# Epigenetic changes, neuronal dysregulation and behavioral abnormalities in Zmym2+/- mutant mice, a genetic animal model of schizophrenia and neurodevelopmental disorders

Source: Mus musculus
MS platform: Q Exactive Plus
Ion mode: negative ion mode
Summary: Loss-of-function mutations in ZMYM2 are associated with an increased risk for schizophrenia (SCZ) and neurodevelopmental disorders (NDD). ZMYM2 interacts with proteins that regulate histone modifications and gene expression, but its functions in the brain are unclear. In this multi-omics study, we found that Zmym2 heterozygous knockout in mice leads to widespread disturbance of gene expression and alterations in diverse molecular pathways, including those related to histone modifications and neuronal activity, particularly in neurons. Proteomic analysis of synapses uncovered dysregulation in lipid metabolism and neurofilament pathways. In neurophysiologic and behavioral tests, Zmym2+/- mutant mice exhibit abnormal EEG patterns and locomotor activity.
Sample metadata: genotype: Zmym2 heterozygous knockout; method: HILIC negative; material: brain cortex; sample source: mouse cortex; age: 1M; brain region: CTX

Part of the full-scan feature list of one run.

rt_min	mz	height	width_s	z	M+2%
9.18	76.970	1.3e6	2	-	-
9.21	94.981	1.4e6	3	-	-
9.21	122.976	5.8e5	2	-	-
9.21	78.959	4.8e5	10	-	-
9.21	96.970	3.1e5	2	-	-
9.23	76.970	1.3e6	2	-	-
9.24	121.030	1.7e5	1	-	-
9.24	76.970	1.2e6	1	-	-
9.25	136.937	1.6e5	1	-	-
9.25	122.976	6.0e5	4	-	-
9.25	96.970	3.1e5	3	-	-
9.25	73.030	3.0e5	1	-	-
9.25	121.030	1.7e5	2	-	-
9.25	96.960	1.7e5	4	-	-
9.25	201.026	1.2e5	221	-	-
9.26	76.970	1.3e6	1	-	-
9.27	73.030	2.9e5	2	-	-
9.27	96.976	2.0e5	5	-	-
9.27	130.087	1.7e5	6	-	-
9.28	96.960	1.7e5	2	-	-
9.29	136.937	1.7e5	4	-	-
9.30	122.976	5.2e5	2	-	-
9.30	73.030	2.7e5	2	-	-
9.30	121.030	1.7e5	4	-	-
9.32	130.087	1.7e5	3	-	-
9.32	122.976	5.6e5	4	-	-
9.32	96.960	1.7e5	3	-	-
9.33	96.970	2.7e5	5	-	-
9.34	130.087	1.6e5	1	-	-
9.35	121.030	1.7e5	8	-	-
9.35	96.960	1.5e5	1	-	-
9.36	89.024	1.1e6	13	-	-
9.36	76.970	1.4e6	1	-	-
9.37	73.030	3.0e5	9	-	-
9.37	96.976	1.9e5	3	-	-
9.38	96.976	2.1e5	4	-	-
9.39	136.937	1.9e5	3	-	-
9.40	140.986	1.2e5	3	-	-
9.41	122.976	6.0e5	4	-	-
9.42	94.981	1.4e6	1	-	-
9.42	96.970	2.7e5	2	-	-
9.43	88.988	2.2e5	38	-	-
9.43	172.951	1.4e5	8	-	-
9.44	76.970	1.4e6	2	-	-
9.44	96.977	1.8e5	2	-	-
9.44	140.987	1.2e5	3	-	-
9.44	136.937	1.9e5	2	-	-
9.44	154.941	1.1e5	6	-	-
9.45	130.087	1.7e5	7	-	-
9.46	89.025	1.0e6	2	-	-
9.46	139.015	2.7e5	35	-	-
9.47	136.937	1.7e5	3	-	-
9.47	76.970	1.3e6	2	-	-
9.47	78.959	3.3e5	2	-	-
9.48	96.960	2.0e5	6	-	-
9.48	140.986	1.4e5	4	-	-
9.49	76.970	1.3e6	2	-	-
9.53	96.976	2.2e5	7	-	-
9.53	154.942	1.2e5	7	-	-
9.54	78.959	3.4e5	5	-	-
9.54	121.030	1.5e5	2	-	-
9.54	96.970	2.6e5	1	-	-
9.54	96.960	1.9e5	1	-	-
9.54	154.954	1.0e5	46	-	-
9.55	96.960	1.8e5	2	-	-
9.56	121.030	1.6e5	1	-	-
9.57	76.970	1.4e6	3	-	-
9.57	96.970	2.3e5	1	-	-
9.58	122.976	5.9e5	10	-	-
9.58	96.960	2.2e5	3	-	-
9.58	136.937	1.9e5	6	-	-
9.58	140.986	1.4e5	7	-	-
9.58	94.981	1.4e6	1	-	-
9.60	96.970	2.3e5	2	-	-
9.62	96.970	2.3e5	1	-	-
9.64	168.963	1.1e5	46	-	-
9.64	122.976	6.0e5	2	-	-
9.64	96.970	2.5e5	2	-	-
9.64	96.960	2.1e5	3	-	-
9.64	121.030	1.7e5	8	-	-
9.66	172.950	1.5e5	11	-	-
9.66	140.986	1.2e5	1	-	-
9.67	94.981	1.4e6	1	-	-
9.67	136.937	1.7e5	4	-	-
9.67	172.966	1.5e5	59	-	-
9.68	122.976	5.2e5	4	-	-
9.68	140.986	1.3e5	1	-	-
9.69	96.960	2.0e5	2	-	-
9.69	286.057	1.1e5	4	-	-
9.70	78.959	3.5e5	2	-	-
9.70	96.970	3.3e5	2	-	-
9.70	399.011	2.8e5	5	-	-
9.70	96.960	2.0e5	2	-	-
9.73	89.024	1.2e6	18	-	-
9.74	121.030	1.7e5	11	-	-
9.74	76.970	1.4e6	3	-	-
9.74	369.000	3.7e5	5	-	-
9.75	122.976	5.5e5	3	-	-
9.75	306.077	1.6e5	110	-	-
9.77	96.960	2.0e5	4	-	-
